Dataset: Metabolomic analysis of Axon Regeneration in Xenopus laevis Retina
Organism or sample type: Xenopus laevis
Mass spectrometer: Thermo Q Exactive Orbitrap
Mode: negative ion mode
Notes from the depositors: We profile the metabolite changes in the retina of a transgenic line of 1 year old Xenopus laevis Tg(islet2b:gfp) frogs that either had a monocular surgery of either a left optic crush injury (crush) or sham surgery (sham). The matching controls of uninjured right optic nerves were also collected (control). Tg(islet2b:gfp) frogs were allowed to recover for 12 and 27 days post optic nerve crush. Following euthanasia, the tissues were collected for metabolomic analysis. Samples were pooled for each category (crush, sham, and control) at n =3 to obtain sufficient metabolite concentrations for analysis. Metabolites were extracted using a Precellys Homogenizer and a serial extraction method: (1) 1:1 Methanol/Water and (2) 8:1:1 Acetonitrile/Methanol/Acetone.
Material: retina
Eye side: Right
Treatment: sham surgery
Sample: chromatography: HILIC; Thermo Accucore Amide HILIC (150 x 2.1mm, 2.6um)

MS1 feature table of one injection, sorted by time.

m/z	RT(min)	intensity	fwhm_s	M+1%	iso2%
316.9482	0.50	8.3e3	4	-	-
189.8575	0.52	3.4e4	5	-	-
157.8703	0.52	1.4e4	8	-	-
139.0010	0.52	1.4e4	6	-	-
129.9748	0.52	7.1e3	4	-	-
102.9556	0.53	6.7e3	5	-	-
180.9724	0.59	3.9e4	4	-	-
157.8716	0.59	3.7e4	4	-	-
142.8957	0.59	2.8e4	6	-	-
128.9586	0.59	2.5e4	4	-	-
248.9605	0.59	2.4e4	4	-	-
421.2270	0.59	2.4e4	4	-	-
146.9377	0.59	2.0e4	4	-	-
189.9310	0.59	1.8e4	4	-	-
177.8648	0.59	1.6e4	19	-	-
182.8961	0.59	1.5e4	4	-	-
186.1031	0.59	1.5e4	9	-	-
166.8324	0.59	1.5e4	4	-	-
316.9481	0.59	1.3e4	4	-	-
135.9700	0.59	1.3e4	4	-	-
258.9161	0.59	1.2e4	4	-	-
129.9748	0.59	1.0e4	4	-	-
179.9021	0.59	9.3e3	4	-	-
232.7637	0.59	9.1e3	4	-	-
234.7614	0.59	8.1e3	4	-	-
264.9347	0.59	7.8e3	4	-	-
126.8800	0.59	7.1e3	8	-	-
196.9465	0.59	7.0e3	5	-	-
197.8893	0.59	6.7e3	4	-	-
224.8033	0.59	6.7e3	4	-	-
336.8591	0.59	5.6e3	9	-	-
332.9223	0.59	5.5e3	8	-	-
181.8602	0.59	5.4e3	17	-	-
238.9316	0.59	4.2e3	4	-	-
382.1637	0.59	2.7e3	19	-	-
265.8511	0.59	2.5e3	6	-	-
196.8522	0.59	2.2e3	6	-	-
118.0036	0.60	2.4e3	16	-	-
298.9432	0.62	7.3e3	10	-	-
171.8313	0.62	5.0e3	15	-	-
213.9822	0.62	2.2e3	20	-	-
158.8700	0.64	2.6e3	7	-	-
87.7085	0.64	2.5e3	14	-	-
421.2271	0.67	4.6e4	3	18	-
316.9481	0.67	2.7e4	3	-	-
264.9347	0.67	1.4e4	3	-	-
196.9465	0.67	1.4e4	4	-	-
102.9555	0.67	1.4e4	6	-	-
192.9283	0.67	1.1e4	4	-	-
332.9222	0.67	1.0e4	3	-	-
118.9297	0.67	6.3e3	3	-	-
146.9650	0.67	5.4e3	10	-	-
125.8980	0.67	4.9e3	5	-	-
383.1574	0.67	4.4e3	7	-	-
306.7725	0.67	4.2e3	8	-	-
391.1894	0.67	4.0e3	10	-	-
257.9191	0.67	3.8e3	9	-	-
92.9268	0.67	3.7e3	13	-	-
182.8994	0.67	3.1e3	7	-	-
247.8902	0.67	2.9e3	9	-	-
315.8045	0.67	2.8e3	14	-	-
229.7908	0.67	2.8e3	6	-	-
300.0968	0.67	2.6e3	10	-	-
105.0182	0.67	2.3e3	13	-	-
121.0033	0.67	2.3e3	7	-	-
159.8860	0.67	2.1e3	17	-	-
305.9635	0.69	4.0e4	4	10	83
158.8459	0.69	3.7e4	4	-	-
172.8672	0.69	3.6e4	4	-	-
146.9377	0.69	3.1e4	4	-	-
139.0010	0.69	3.1e4	8	-	-
157.8703	0.69	2.7e4	7	-	-
142.8957	0.69	2.5e4	5	-	-
186.1031	0.69	2.2e4	3	-	-
178.8148	0.69	2.0e4	4	-	-
235.9260	0.69	1.9e4	4	-	-
214.1346	0.69	1.9e4	6	19	-
193.8151	0.69	1.9e4	4	-	-
258.9161	0.69	1.6e4	4	-	-
123.9010	0.69	1.6e4	6	-	-
135.9700	0.69	1.6e4	7	-	-
176.8167	0.69	1.5e4	4	-	-
227.7937	0.69	1.5e4	4	-	-
164.0040	0.69	1.5e4	8	-	-
230.7661	0.69	1.5e4	4	-	-
287.0845	0.69	1.4e4	8	-	-
255.8221	0.69	1.4e4	7	-	-
200.1189	0.69	1.4e4	7	-	-
191.8545	0.69	1.3e4	4	-	-
257.8193	0.69	1.3e4	9	-	-
186.0014	0.69	1.3e4	4	-	-
234.7613	0.69	1.2e4	4	-	-
232.7637	0.69	1.2e4	4	-	-
309.9585	0.69	1.2e4	4	-	-
381.1604	0.69	1.2e4	9	-	-
144.8939	0.69	1.2e4	4	-	-
248.8871	0.69	1.2e4	4	-	-
384.9358	0.69	1.1e4	4	-	-
231.9315	0.69	1.0e4	7	-	-
336.8591	0.69	1.0e4	4	-	-
173.0843	0.69	1.0e4	3	-	-
214.8796	0.69	9.3e3	4	-	-
82.9529	0.69	9.3e3	4	-	-
256.0496	0.69	9.0e3	4	-	-
188.9325	0.69	8.9e3	5	-	-
144.8927	0.69	8.8e3	4	-	-
326.8301	0.69	8.7e3	5	-	-
185.8651	0.69	8.4e3	5	-	-
125.8992	0.69	8.3e3	6	-	-
152.9246	0.69	8.3e3	4	-	-
169.8732	0.69	8.2e3	4	-	-
138.0046	0.69	7.8e3	7	-	-
105.9593	0.69	7.6e3	8	-	-
170.9435	0.69	7.3e3	15	-	-
238.9315	0.69	7.1e3	5	-	-
118.0135	0.69	6.9e3	12	-	-
128.8770	0.69	6.7e3	5	-	-
104.9527	0.69	6.6e3	18	-	-
171.8703	0.69	6.1e3	5	-	-
244.8068	0.69	6.0e3	6	-	-
98.9056	0.69	6.0e3	9	-	-
197.8893	0.69	5.9e3	6	-	-
145.9408	0.69	5.6e3	13	-	-
174.8642	0.69	5.5e3	8	-	-
194.9238	0.69	5.5e3	9	-	-
452.9232	0.69	5.4e3	6	-	-
108.9345	0.69	5.3e3	4	-	-
206.0124	0.69	5.2e3	5	-	-
178.9036	0.69	5.0e3	12	-	-
228.9939	0.69	5.0e3	8	-	-
216.8768	0.69	5.0e3	5	-	-
168.8747	0.69	4.9e3	6	-	-
159.8779	0.69	4.9e3	6	-	-
312.7314	0.69	4.8e3	8	-	-
238.8581	0.69	4.8e3	6	-	-
119.9459	0.69	4.8e3	8	-	-
325.8333	0.69	4.6e3	13	-	-
326.9037	0.69	4.5e3	8	-	-
335.8622	0.69	4.4e3	9	-	-
154.9228	0.69	4.3e3	4	-	-
259.8164	0.69	4.3e3	9	-	-
127.8963	0.69	4.3e3	3	-	-
260.1406	0.69	4.2e3	12	-	-
236.0959	0.69	4.2e3	6	-	-
316.8013	0.69	4.1e3	8	-	-
181.8992	0.69	4.1e3	9	-	-
100.9038	0.69	3.8e3	9	-	-
498.7846	0.69	3.7e3	13	-	-
232.1091	0.69	3.7e3	5	-	-
141.8671	0.69	3.7e3	8	-	-
314.7291	0.69	3.5e3	13	-	-
250.8842	0.69	3.5e3	7	-	-
308.7696	0.69	3.4e3	6	-	-
258.0467	0.69	3.3e3	9	-	-
117.0182	0.69	3.3e3	8	-	-
89.0232	0.69	3.3e3	16	-	-
100.9027	0.69	3.1e3	8	-	-
318.7983	0.69	3.0e3	13	-	-
255.7705	0.69	3.0e3	13	-	-
143.8642	0.69	3.0e3	7	-	-
789.3579	0.69	3.0e3	9	-	-
328.8279	0.69	2.9e3	9	-	-
240.8552	0.69	2.8e3	15	-	-
222.0801	0.69	2.8e3	10	-	-
130.9566	0.69	2.8e3	7	-	-
267.7482	0.69	2.8e3	13	-	-
328.1282	0.69	2.8e3	9	-	-
264.1357	0.69	2.6e3	15	-	-
102.9009	0.69	2.6e3	5	-	-
173.8675	0.69	2.6e3	13	-	-
161.8491	0.69	2.5e3	12	-	-
310.7335	0.69	2.5e3	7	-	-
94.9239	0.69	2.4e3	10	-	-
75.0075	0.69	2.4e3	13	-	-
336.0781	0.69	2.4e3	24	-	-
386.8417	0.69	2.4e3	13	-	-
277.1309	0.69	2.2e3	9	-	-
115.0026	0.69	2.2e3	7	-	-
110.9327	0.69	2.1e3	9	-	-
352.8540	0.69	2.1e3	19	-	-
107.9927	0.74	2.2e4	9	-	-
132.8689	0.74	1.0e4	4	-	-
192.9283	0.74	8.3e3	5	-	-
173.0843	0.74	7.7e3	4	-	-
246.8049	0.74	4.6e3	8	-	-
190.0035	0.74	4.4e3	10	-	-
246.1248	0.74	3.3e3	7	-	-
107.9846	0.74	3.3e3	9	-	-
166.0038	0.74	3.1e3	14	-	-
314.1126	0.74	2.5e3	8	-	-
124.0063	0.74	2.2e3	17	-	-
139.8960	0.74	2.1e3	20	-	-
248.8024	0.74	2.1e3	7	-	-
144.9909	0.76	1.6e4	31	-	-
87.0022	0.76	5.2e3	5	-	-
218.0932	0.80	4.1e4	3	-	-
189.8575	0.80	3.8e4	4	-	-
158.8458	0.80	2.3e4	5	-	-
198.8079	0.80	1.1e4	10	-	-
137.0081	0.85	6.0e3	4	-	-
234.7614	0.87	1.4e4	8	-	-
68.9944	0.87	1.2e4	6	-	-
236.7588	0.87	4.5e3	9	-	-
148.0065	0.88	4.1e4	23	-	-
180.8991	0.88	3.9e4	5	-	-
193.8151	0.88	3.9e4	12	-	-
209.8335	0.88	3.3e4	5	-	-
421.2271	0.88	3.0e4	6	26	-
157.8717	0.88	2.9e4	6	-	-
230.7661	0.88	2.2e4	6	-	-
189.9310	0.88	1.8e4	4	-	-
232.7637	0.88	1.8e4	9	-	-
157.8704	0.88	1.8e4	4	-	-
178.8798	0.88	1.7e4	6	-	-
187.0414	0.88	1.7e4	7	-	-
196.8109	0.88	1.4e4	14	-	-
182.8961	0.88	1.2e4	6	-	-
235.9260	0.88	1.1e4	6	-	-
179.9021	0.88	8.8e3	6	-	-
196.9466	0.88	8.4e3	6	-	-
136.9089	0.88	7.6e3	5	-	-
192.9284	0.88	6.8e3	6	-	-
180.8780	0.88	6.6e3	8	-	-
326.8303	0.88	6.4e3	7	-	-
203.8441	0.88	6.2e3	6	-	-
161.8491	0.88	6.1e3	4	-	-
183.8478	0.88	5.5e3	8	-	-
218.8170	0.88	5.5e3	4	-	-
157.8622	0.88	5.2e3	5	-	-
220.8140	0.88	4.8e3	7	-	-
238.9317	0.88	4.6e3	18	-	-
188.9857	0.88	3.4e3	19	-	-
324.7000	0.88	3.3e3	23	-	-
125.8720	0.88	2.5e3	7	-	-
265.1482	0.90	1.5e4	10	-	-
135.9700	0.90	1.2e4	10	-	-
211.0179	0.90	2.9e3	10	-	-
128.9586	0.92	2.4e4	6	-	-
325.1845	0.92	1.8e4	15	18	-
311.1690	0.92	1.6e4	14	14	-
339.2001	0.92	7.6e3	15	-	-
297.1532	0.92	6.5e3	14	-	-
186.0450	0.92	4.6e3	15	-	-
215.0729	0.92	2.4e3	17	-	-
249.9422	0.92	2.3e3	8	-	-
789.4091	0.92	2.1e3	6	-	-
193.8150	0.99	2.4e4	3	-	-
126.9040	0.99	9.2e3	13	-	-
139.0010	0.99	8.3e3	7	-	-
112.9817	1.01	6.0e3	15	-	-
180.9724	1.06	4.4e4	7	-	-
68.9944	1.06	4.2e4	7	-	-
137.0082	1.06	2.6e4	4	-	-
128.9585	1.06	2.3e4	7	-	-
126.8800	1.06	1.9e4	4	-	-
189.9310	1.06	1.5e4	5	-	-
146.9377	1.06	1.4e4	4	-	-
228.7985	1.06	1.1e4	17	-	-
129.9748	1.06	9.4e3	5	-	-
210.8837	1.06	7.7e3	4	-	-
168.8748	1.06	6.4e3	5	-	-
203.8439	1.06	5.9e3	4	-	-
180.8780	1.06	5.9e3	6	-	-
161.8490	1.06	4.9e3	6	-	-
257.9191	1.06	4.4e3	6	-	-
252.7777	1.06	3.9e3	8	-	-
182.9962	1.06	3.7e3	21	-	-
322.7021	1.06	3.4e3	23	-	-
452.9233	1.06	2.8e3	9	-	-
224.9709	1.06	2.4e3	22	-	-
87.7109	1.06	2.2e3	10	-	-
316.7392	1.08	7.4e3	17	-	-
318.7375	1.08	3.1e3	20	-	-
170.8704	1.09	2.7e4	4	-	-
112.9821	1.09	1.4e4	12	-	-
186.0013	1.15	4.0e4	4	-	-
248.9605	1.15	4.0e4	5	-	-
226.8013	1.15	3.7e4	15	-	-
180.8990	1.15	3.5e4	4	-	-
163.8387	1.15	3.1e4	6	-	-
137.0082	1.15	2.3e4	6	-	-
126.8800	1.15	2.2e4	4	-	-
128.9585	1.15	2.2e4	3	-	-
146.9377	1.15	2.0e4	5	-	-
332.0910	1.15	1.9e4	4	-	-
135.9700	1.15	1.7e4	9	-	-
230.7661	1.15	1.6e4	17	-	-
128.8770	1.15	1.5e4	4	-	-
316.9481	1.15	1.3e4	5	-	-
139.0009	1.15	1.3e4	4	-	-
178.8798	1.15	1.1e4	5	-	-
248.8871	1.15	1.1e4	7	-	-
159.8686	1.15	1.0e4	6	-	-
159.8444	1.15	9.7e3	5	-	-
174.8643	1.15	9.0e3	5	-	-
210.8836	1.15	8.8e3	6	-	-
136.9088	1.15	8.6e3	7	-	-
384.9356	1.15	8.5e3	5	-	-
165.8357	1.15	8.0e3	5	-	-
196.9465	1.15	7.8e3	5	-	-
342.1196	1.15	7.7e3	7	-	-
171.8703	1.15	7.2e3	5	-	-
488.0750	1.15	7.1e3	6	-	-
168.8748	1.15	6.4e3	5	-	-
188.9326	1.15	6.2e3	13	-	-
257.9191	1.15	5.8e3	5	-	-
334.0881	1.15	5.6e3	7	-	-
490.0719	1.15	5.2e3	5	-	-
145.9408	1.15	4.7e3	6	-	-
247.8098	1.15	4.7e3	5	-	-
326.9035	1.15	4.6e3	8	-	-
289.7438	1.15	4.4e3	5	-	-
307.9609	1.15	4.3e3	8	-	-
250.8841	1.15	3.7e3	6	-	-
199.7997	1.15	3.4e3	8	-	-
298.9430	1.15	3.3e3	4	-	-
287.7467	1.15	3.3e3	13	-	-
316.8746	1.15	3.1e3	9	-	-
206.7888	1.15	3.0e3	14	-	-
326.6977	1.15	2.9e3	10	-	-
260.9164	1.15	2.7e3	16	-	-
204.7911	1.15	2.5e3	8	-	-
306.9193	1.15	2.3e3	10	-	-
208.7861	1.15	2.1e3	8	-	-
166.8324	1.16	3.7e4	6	-	-
138.8592	1.16	2.8e4	12	-	-
198.8079	1.16	2.8e4	6	-	-
255.8222	1.16	2.6e4	6	-	-
157.8716	1.16	2.6e4	6	-	-
196.8109	1.16	2.0e4	10	-	-
157.8703	1.16	1.7e4	6	-	-
258.9160	1.16	1.7e4	6	-	-
231.9315	1.16	1.5e4	6	-	-
182.8961	1.16	1.2e4	5	-	-
129.9747	1.16	1.1e4	4	-	-
235.9260	1.16	9.6e3	6	-	-
178.8148	1.16	9.5e3	25	-	-
259.8163	1.16	8.9e3	7	-	-
102.9556	1.16	8.3e3	3	-	-
238.8581	1.16	8.1e3	6	-	-
203.8440	1.16	7.9e3	5	-	-
183.8477	1.16	7.8e3	5	-	-
264.9346	1.16	7.2e3	15	-	-
161.8490	1.16	6.2e3	5	-	-
192.9284	1.16	5.9e3	5	-	-
197.8124	1.16	5.0e3	13	-	-
336.8591	1.16	4.8e3	6	-	-
267.9531	1.16	3.9e3	6	-	-
118.9297	1.16	3.1e3	15	-	-
249.9422	1.16	2.9e3	6	-	-
208.9854	1.16	2.9e3	12	-	-
82.9707	1.18	4.1e4	4	-	-
92.0058	1.18	3.9e4	4	-	-
209.8334	1.18	3.8e4	6	-	-
218.0932	1.18	2.2e4	5	-	-
107.9927	1.18	2.1e4	4	-	-
128.9586	1.18	1.6e4	3	-	-
93.0067	1.18	1.5e4	4	-	-
82.9529	1.18	1.3e4	3	-	-
215.8682	1.18	7.3e3	5	-	-
84.9499	1.18	5.7e3	5	-	-
104.9527	1.18	5.4e3	6	-	-
157.8622	1.18	4.6e3	6	-	-
240.8552	1.18	4.5e3	7	-	-
211.8305	1.18	4.2e3	6	-	-
245.9474	1.18	3.5e3	4	-	-
256.0496	1.18	3.4e3	7	-	-
180.8118	1.18	3.3e3	13	-	-
87.7110	1.18	3.2e3	7	-	-
87.7081	1.18	2.5e3	6	-	-
172.9098	1.18	2.5e3	15	-	-
303.9137	1.18	2.1e3	14	-	-
129.9747	1.25	6.6e3	6	-	-
212.8841	1.30	3.8e4	6	-	-
188.8940	1.30	6.5e3	3	-	-
164.8354	1.32	4.3e4	10	-	-
224.8033	1.32	4.2e4	7	-	-
190.9279	1.32	4.0e4	4	-	-
137.0082	1.32	3.8e4	6	-	-
248.9605	1.32	3.2e4	8	-	-
159.8779	1.32	2.5e4	7	-	-
197.8893	1.32	2.1e4	4	-	-
161.8749	1.32	1.8e4	6	-	-
143.8642	1.32	1.4e4	7	-	-
189.9310	1.32	1.2e4	6	-	-
199.8864	1.32	9.0e3	10	-	-
210.8837	1.32	7.6e3	8	-	-
258.9160	1.32	6.2e3	10	-	-
203.8439	1.32	5.8e3	10	-	-
163.8461	1.32	5.4e3	22	-	-
247.8098	1.32	4.7e3	17	-	-
339.2002	1.32	4.6e3	8	-	-
182.8961	1.32	4.2e3	14	-	-
170.9435	1.32	4.2e3	15	-	-
289.7439	1.32	3.7e3	12	-	-
188.8574	1.32	2.9e3	7	-	-
359.1101	1.32	2.7e3	18	-	-
279.7969	1.32	2.2e3	6	-	-
213.8828	1.34	4.0e4	10	9	104
157.8715	1.34	3.8e4	6	-	-
